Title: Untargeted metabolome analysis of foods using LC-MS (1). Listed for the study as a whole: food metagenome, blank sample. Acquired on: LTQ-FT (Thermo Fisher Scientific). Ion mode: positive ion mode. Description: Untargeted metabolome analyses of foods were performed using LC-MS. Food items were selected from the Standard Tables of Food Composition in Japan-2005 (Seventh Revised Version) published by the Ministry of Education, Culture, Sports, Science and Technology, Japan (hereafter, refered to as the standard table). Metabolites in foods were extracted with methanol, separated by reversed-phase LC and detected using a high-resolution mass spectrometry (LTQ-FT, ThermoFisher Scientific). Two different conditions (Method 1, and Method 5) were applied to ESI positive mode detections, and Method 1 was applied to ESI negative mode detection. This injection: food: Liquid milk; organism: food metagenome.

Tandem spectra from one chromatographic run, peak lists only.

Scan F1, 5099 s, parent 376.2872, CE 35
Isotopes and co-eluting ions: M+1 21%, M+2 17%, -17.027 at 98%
341.2241;100,358.6581;72,327.2117;43,359.3841;35
345.2646;15,330.2783;12,213.0627;9,323.0626;7
225.1319;6,236.0896;5,286.9203;5,261.0901;5
283.2625;5,195.0907;4,314.2157;4,192.9455;4
169.0400;4,254.9730;3

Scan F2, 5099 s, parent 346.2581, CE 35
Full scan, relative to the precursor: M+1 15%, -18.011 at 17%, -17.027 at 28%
328.2949;100,279.1392;31,293.1943;29,329.2207;21
275.2056;21,211.1222;16,315.2606;15,197.0641;14
311.2098;13,250.8915;11,195.0781;11,305.0682;10
233.2917;10,297.0289;10,267.1006;8,119.0922;7
109.0820;7,227.2393;7

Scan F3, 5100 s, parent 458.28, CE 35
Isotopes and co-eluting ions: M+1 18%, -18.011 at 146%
440.1945;100,439.2859;53,427.4914;33,422.0134;31
391.4765;30,204.0880;27,441.4524;25,409.3805;24
202.1305;20,200.8730;19,386.7454;19,440.8229;16
397.9406;15,293.3029;14,345.3105;14,423.3254;12
408.1138;12,384.0841;12

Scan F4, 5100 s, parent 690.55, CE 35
623.9065;100,531.3500;78,462.2410;49,655.4536;37
646.2051;31,378.4073;28

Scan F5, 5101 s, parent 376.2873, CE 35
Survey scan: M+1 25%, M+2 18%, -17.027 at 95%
341.2481;100,359.1516;36,358.3341;28,327.1010;10
323.1490;7,344.9540;6,305.3029;4,192.1493;4
291.1762;3,197.0110;3

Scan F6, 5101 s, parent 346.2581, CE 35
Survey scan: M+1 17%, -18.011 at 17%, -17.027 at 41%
327.9931;100,279.2795;88,328.9216;45,227.1200;30
151.0158;30,253.2845;28,293.2802;26,250.1167;21
257.2175;21,165.0603;16,211.1033;16,310.3270;14
152.0109;12,313.3364;11,311.1790;10,113.0424;10
269.3369;9,163.1957;8

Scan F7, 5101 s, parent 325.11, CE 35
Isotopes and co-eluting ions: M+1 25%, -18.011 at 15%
268.1420;100,269.1878;75,288.9562;26,307.2273;24
271.0296;6,212.1725;5,287.8080;4,213.1213;3

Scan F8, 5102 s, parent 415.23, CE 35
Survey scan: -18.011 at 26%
397.2571;100,140.8419;16,379.7048;15,151.1053;12
231.0869;10,235.2084;10,313.0399;9,200.8895;9
204.9854;9,383.0074;9,384.3845;8,356.3961;8
264.0740;7,300.8617;6,287.0058;6,133.0365;6
244.0144;6,369.0340;5

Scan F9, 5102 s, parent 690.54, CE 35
597.4831;100,673.2541;88,462.9135;23

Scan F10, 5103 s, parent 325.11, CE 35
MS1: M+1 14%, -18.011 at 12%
268.1458;100,269.2408;81,288.9250;23,307.0320;17
212.1230;3,184.9966;3

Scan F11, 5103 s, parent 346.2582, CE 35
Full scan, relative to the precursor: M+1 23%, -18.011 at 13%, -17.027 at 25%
328.1848;100,329.3270;57,293.0345;50,310.2517;47
279.2388;33,253.2208;32,193.1806;26,297.1886;21
331.1953;19,315.3232;17,150.8430;13,338.7339;13
316.9766;10,180.9718;8,199.2189;8,188.9658;8
311.3285;7,132.9499;6

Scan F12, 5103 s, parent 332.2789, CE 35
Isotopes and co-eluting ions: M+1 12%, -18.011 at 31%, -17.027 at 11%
300.9400;100,148.9830;91,227.1985;88,261.1879;88
268.2712;87,283.3224;82,113.0224;73,216.0634;62
286.2225;53,169.1879;41,221.0504;38,120.8950;33
155.1002;32,180.0508;32,251.1697;30,223.2635;28
209.0488;27,193.1174;26

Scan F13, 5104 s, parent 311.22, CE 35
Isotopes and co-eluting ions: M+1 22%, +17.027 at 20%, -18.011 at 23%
293.1856;100,275.1723;9,265.3176;4,302.7298;4
225.2751;3,140.9226;3

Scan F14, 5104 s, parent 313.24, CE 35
295.1156;100,169.1848;4,282.2932;4,281.2079;3

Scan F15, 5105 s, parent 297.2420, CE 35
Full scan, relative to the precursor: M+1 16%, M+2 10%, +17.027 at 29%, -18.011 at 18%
279.2725;100,239.1677;6,255.0140;4,219.0943;3

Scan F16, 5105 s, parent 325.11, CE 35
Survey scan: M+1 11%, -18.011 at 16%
268.1676;100,269.1709;64,307.1414;16,288.7357;11
162.8488;4

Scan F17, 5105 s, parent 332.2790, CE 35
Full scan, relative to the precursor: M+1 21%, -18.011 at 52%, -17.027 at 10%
253.2267;100,279.2849;71,314.1658;41,291.1257;34
225.1801;26,287.2665;25,296.1181;21,283.0610;18
109.0012;17,215.9646;15,149.0334;15,315.1217;15
152.9832;15,241.2765;13,265.1405;13,135.1328;13
323.6796;12,183.0697;12

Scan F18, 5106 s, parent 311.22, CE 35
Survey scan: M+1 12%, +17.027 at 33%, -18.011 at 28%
293.2443;100,275.1774;21,181.0596;6,252.9026;5
139.1437;4,183.1028;4

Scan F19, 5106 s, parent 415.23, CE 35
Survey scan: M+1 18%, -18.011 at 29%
397.3440;100,327.1718;76,299.1430;67,355.3427;57
313.1833;48,353.2335;42,293.0853;39,368.7979;33
132.9850;31,354.2205;30,399.2307;29,321.2807;29
384.1013;25,380.0069;24,379.1701;23,275.2551;18
340.8388;17,231.2689;16

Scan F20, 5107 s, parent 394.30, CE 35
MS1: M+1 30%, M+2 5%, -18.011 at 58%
376.3369;100,341.3864;94,197.0772;48,157.1383;34
376.9817;32,349.7439;31,285.2864;22,350.9721;19
175.2073;17,264.2277;15,271.0559;14

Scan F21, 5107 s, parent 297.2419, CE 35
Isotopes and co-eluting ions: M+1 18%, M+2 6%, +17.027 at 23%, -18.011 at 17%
279.2167;100,239.0597;10,197.1545;5,261.1797;4
243.2587;4,251.1040;3,237.1200;3

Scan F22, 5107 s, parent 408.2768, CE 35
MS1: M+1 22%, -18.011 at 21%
341.2913;100,323.3681;34,343.3472;15,172.9321;14
264.9146;14,391.4583;10,233.1597;10,364.2706;9
357.4170;9,372.9129;9,213.0787;7,313.0427;6
162.9612;6,129.9776;5,348.2907;5,247.1163;4
359.1253;4,211.2588;4

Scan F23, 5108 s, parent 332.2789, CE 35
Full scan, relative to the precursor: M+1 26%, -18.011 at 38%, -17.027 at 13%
279.1818;100,314.3398;76,315.2219;46,235.2581;45
286.6887;41,283.0725;32,237.0745;31,291.0532;27
272.1561;24,177.0015;24,155.0748;23,304.1444;21
209.1322;20,197.0434;19,217.2143;17,205.1949;13
223.2193;12,239.2097;12

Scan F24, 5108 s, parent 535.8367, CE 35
518.3648;100,500.4277;80,253.1390;76,517.4890;62
279.2351;58,449.4235;41,499.0778;29,475.2038;29
361.4229;29,493.4019;26

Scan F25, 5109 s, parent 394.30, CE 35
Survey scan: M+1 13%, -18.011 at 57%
235.2573;100,376.3649;99,323.3952;95,131.0141;49
375.6850;43,347.1415;38,273.2307;37,327.2495;28
358.1453;26,274.3029;20,359.2044;18

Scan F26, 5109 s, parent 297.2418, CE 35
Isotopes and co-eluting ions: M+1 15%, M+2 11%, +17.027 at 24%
279.2398;100,196.9273;5,237.2246;5,253.1482;4
238.7606;4,243.1621;4,225.1725;3,211.1272;3

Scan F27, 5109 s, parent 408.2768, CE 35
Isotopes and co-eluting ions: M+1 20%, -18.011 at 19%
341.1996;100,390.4183;46,391.1045;20,359.1382;15
323.3855;14,348.3316;13,316.0081;10,389.4207;10
377.0452;10,211.1693;9,257.1543;7,366.8668;6
201.1653;5,196.9710;5,167.0768;5,349.3154;4
343.3340;4,242.8235;4

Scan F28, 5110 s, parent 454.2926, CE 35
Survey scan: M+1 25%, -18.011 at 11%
436.2107;100

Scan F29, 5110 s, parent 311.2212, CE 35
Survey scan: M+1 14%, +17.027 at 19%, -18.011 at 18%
293.2465;100,275.2724;23,153.1472;9,110.9444;6
166.9355;5,138.9938;5,227.9388;4,237.2956;3

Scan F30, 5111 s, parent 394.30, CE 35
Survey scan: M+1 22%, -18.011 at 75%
341.3333;100,271.1579;55,376.0735;39,377.2885;38
358.4359;19,234.7307;19,256.8517;16,378.3803;15
327.3342;14,345.0680;13,286.9814;12,359.2367;10
130.9488;9,137.0120;6,204.1826;6,233.2371;5
